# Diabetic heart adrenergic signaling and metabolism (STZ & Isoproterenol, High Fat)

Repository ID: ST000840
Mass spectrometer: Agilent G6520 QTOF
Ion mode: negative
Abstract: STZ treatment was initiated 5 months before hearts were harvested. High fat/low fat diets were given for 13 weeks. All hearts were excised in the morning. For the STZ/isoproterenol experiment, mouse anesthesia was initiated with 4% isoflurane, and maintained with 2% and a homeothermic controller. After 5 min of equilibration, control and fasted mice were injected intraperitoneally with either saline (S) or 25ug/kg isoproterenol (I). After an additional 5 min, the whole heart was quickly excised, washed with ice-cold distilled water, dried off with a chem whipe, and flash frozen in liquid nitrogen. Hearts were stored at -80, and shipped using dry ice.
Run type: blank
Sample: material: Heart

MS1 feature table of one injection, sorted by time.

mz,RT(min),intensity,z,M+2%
630.890,7.17,1.5e3,-,-
1023.763,7.17,1.5e3,-,-
1001.857,7.17,1.5e3,-,-
654.881,7.17,1.5e3,-,-
968.804,7.17,1.4e3,-,-
770.861,7.17,1.4e3,-,-
859.822,7.17,1.3e3,-,-
908.872,7.18,5.3e3,-,-
768.841,7.18,4.5e3,-,-
615.946,7.18,3.8e3,-,-
639.920,7.18,3.5e3,-,-
146.008,7.18,2.1e3,-,-
833.482,7.18,2.1e3,-,-
851.833,7.18,1.9e3,-,-
822.862,7.18,1.9e3,-,-
951.832,7.18,1.9e3,-,-
765.863,7.18,1.8e3,-,-
910.815,7.18,1.7e3,-,-
828.837,7.18,1.7e3,-,-
862.850,7.18,1.7e3,-,-
927.843,7.18,1.6e3,-,-
416.885,7.18,1.5e3,-,-
1057.768,7.18,1.5e3,-,-
659.899,7.20,2.5e3,-,-
683.542,7.20,2.2e3,-,-
754.884,7.20,2.2e3,-,-
812.845,7.20,1.8e3,-,-
1039.768,7.20,1.7e3,-,-
316.100,7.20,1.6e3,-,-
858.780,7.20,1.6e3,-,-
848.513,7.20,1.6e3,-,-
1138.782,7.20,1.5e3,-,-
1024.788,7.20,1.5e3,-,-
1096.785,7.20,1.5e3,-,-
1104.751,7.20,1.4e3,-,-
1056.811,7.22,2.5e3,-,-
610.900,7.22,2.1e3,-,-
623.891,7.22,2.1e3,-,-
618.904,7.22,1.7e3,-,-
898.791,7.22,1.7e3,-,-
857.825,7.22,1.6e3,-,-
706.859,7.22,1.6e3,-,-
823.844,7.22,1.6e3,-,-
777.852,7.22,1.5e3,-,-
928.820,7.22,1.5e3,-,-
388.013,7.23,6.0e3,-,-
590.996,7.23,5.4e3,-,-
820.922,7.23,4.1e3,-,-
716.891,7.23,2.8e3,-,-
763.904,7.23,2.5e3,-,-
510.002,7.23,2.5e3,-,-
1008.856,7.23,2.4e3,-,-
803.903,7.23,2.4e3,-,-
705.887,7.23,2.3e3,-,-
804.849,7.23,2.3e3,-,-
1056.789,7.23,2.3e3,-,-
780.875,7.23,2.2e3,-,-
658.537,7.23,2.0e3,-,-
494.976,7.23,2.0e3,-,-
1038.782,7.23,1.9e3,-,-
811.848,7.23,1.9e3,-,-
736.873,7.23,1.9e3,-,-
1004.753,7.23,1.7e3,-,-
1022.750,7.23,1.7e3,-,-
676.877,7.23,1.6e3,-,-
1034.766,7.23,1.4e3,-,-
1162.738,7.23,1.4e3,-,-
1121.748,7.23,1.4e3,-,-
917.811,7.23,1.4e3,-,-
884.891,7.25,4.6e3,-,-
733.877,7.25,2.2e3,-,-
934.785,7.25,1.9e3,-,-
933.815,7.25,1.9e3,-,-
841.906,7.25,1.7e3,-,-
794.844,7.25,1.7e3,-,-
818.847,7.25,1.6e3,-,-
1016.761,7.25,1.6e3,-,-
799.848,7.25,1.5e3,-,-
1070.711,7.25,1.5e3,-,-
830.842,7.25,1.5e3,-,-
533.967,7.27,3.7e3,-,-
692.893,7.27,2.6e3,-,-
836.843,7.27,1.9e3,-,-
734.844,7.27,1.7e3,-,-
952.782,7.27,1.6e3,1,-
962.807,7.27,1.6e3,-,-
866.801,7.27,1.5e3,-,-
769.844,7.27,1.5e3,-,-
770.849,7.27,1.5e3,-,-
864.823,7.27,1.5e3,-,-
1010.791,7.27,1.4e3,-,-
1086.706,7.27,1.4e3,-,-
1081.734,7.27,1.4e3,-,-
552.923,7.28,2.8e3,-,-
1032.821,7.28,2.5e3,-,-
657.529,7.28,1.9e3,-,-
847.829,7.28,1.7e3,-,-
688.873,7.28,1.7e3,-,-
389.009,7.28,1.6e3,-,-
624.884,7.28,1.5e3,-,-
1156.714,7.28,1.4e3,-,-
926.882,7.30,3.6e3,-,-
860.889,7.30,2.7e3,-,-
966.888,7.30,2.7e3,-,-
721.907,7.30,2.6e3,-,-
764.840,7.30,1.8e3,-,-
938.821,7.30,1.7e3,-,-
772.865,7.30,1.5e3,-,-
581.896,7.30,1.5e3,-,-
774.856,7.32,2.6e3,-,-
990.844,7.32,2.3e3,-,-
729.866,7.32,2.0e3,-,-
659.891,7.32,2.0e3,-,-
816.806,7.32,1.9e3,-,-
271.085,7.32,1.8e3,-,-
674.902,7.32,1.8e3,-,-
940.767,7.32,1.7e3,-,-
1072.812,7.32,1.6e3,-,-
842.841,7.32,1.5e3,-,-
1044.769,7.32,1.5e3,-,-
653.467,7.32,1.5e3,-,-
633.994,7.33,2.5e3,-,-
697.922,7.33,2.4e3,-,-
710.833,7.33,2.1e3,-,-
921.802,7.33,1.9e3,-,-
700.883,7.33,1.8e3,-,-
671.873,7.33,1.7e3,-,-
1016.740,7.33,1.7e3,-,-
864.807,7.33,1.6e3,-,-
669.873,7.33,1.4e3,-,-
552.009,7.35,3.6e3,-,-
684.573,7.35,2.9e3,-,-
146.014,7.35,2.5e3,-,-
741.866,7.35,1.7e3,-,-
951.817,7.35,1.6e3,-,-
1080.749,7.35,1.6e3,-,-
1057.755,7.35,1.6e3,-,-
746.835,7.35,1.6e3,-,-
1010.757,7.35,1.5e3,-,-
586.915,7.35,1.4e3,-,-
242.069,7.35,1.4e3,-,-
628.853,7.35,1.4e3,-,-
639.916,7.37,3.2e3,-,-
369.971,7.37,2.1e3,-,-
886.826,7.37,2.0e3,-,-
1008.837,7.37,1.9e3,-,-
910.795,7.37,1.9e3,-,-
894.809,7.37,1.4e3,-,-
994.753,7.37,1.3e3,-,-
206.000,7.38,3.3e3,-,-
709.903,7.38,3.1e3,-,-
804.830,7.38,2.3e3,-,-
733.867,7.38,2.1e3,-,-
942.842,7.38,1.8e3,-,-
680.488,7.38,1.7e3,-,-
968.784,7.38,1.6e3,-,-
839.826,7.38,1.5e3,-,-
1122.702,7.38,1.3e3,-,-
1152.676,7.38,1.3e3,-,-
754.897,7.40,3.0e3,-,-
739.912,7.40,1.9e3,-,-
1062.711,7.40,1.8e3,-,-
775.827,7.40,1.8e3,-,-
685.561,7.40,1.4e3,-,-
946.751,7.40,1.3e3,-,-
698.530,7.42,4.3e3,1,-
465.117,7.42,2.8e3,-,-
721.894,7.42,2.6e3,-,-
966.878,7.42,2.4e3,-,-
668.888,7.42,2.2e3,-,-
657.523,7.42,2.0e3,-,-
828.823,7.42,1.8e3,-,-
841.911,7.42,1.7e3,-,-
984.843,7.42,1.6e3,-,-
1162.730,7.42,1.5e3,-,-
688.858,7.42,1.4e3,-,-
974.804,7.43,2.6e3,-,-
674.892,7.43,1.9e3,-,-
788.829,7.43,1.8e3,-,-
289.047,7.43,1.8e3,-,-
862.831,7.43,1.7e3,-,-
864.795,7.43,1.5e3,-,-
894.796,7.43,1.5e3,-,-
934.770,7.43,1.4e3,-,-
140.025,7.43,1.3e3,-,-
698.865,7.45,2.5e3,-,-
846.819,7.45,1.9e3,-,-
734.829,7.45,1.5e3,-,-
586.905,7.45,1.5e3,-,-
200.044,7.47,5.4e3,-,-
803.870,7.47,2.0e3,-,-
991.853,7.47,1.6e3,-,-
1034.747,7.47,1.5e3,-,-
782.838,7.47,1.5e3,-,-
898.774,7.47,1.5e3,-,-
680.588,7.47,1.4e3,-,-
644.871,7.47,1.4e3,-,-
740.871,7.48,2.6e3,-,-
774.844,7.48,2.4e3,-,-
869.825,7.48,1.6e3,-,-
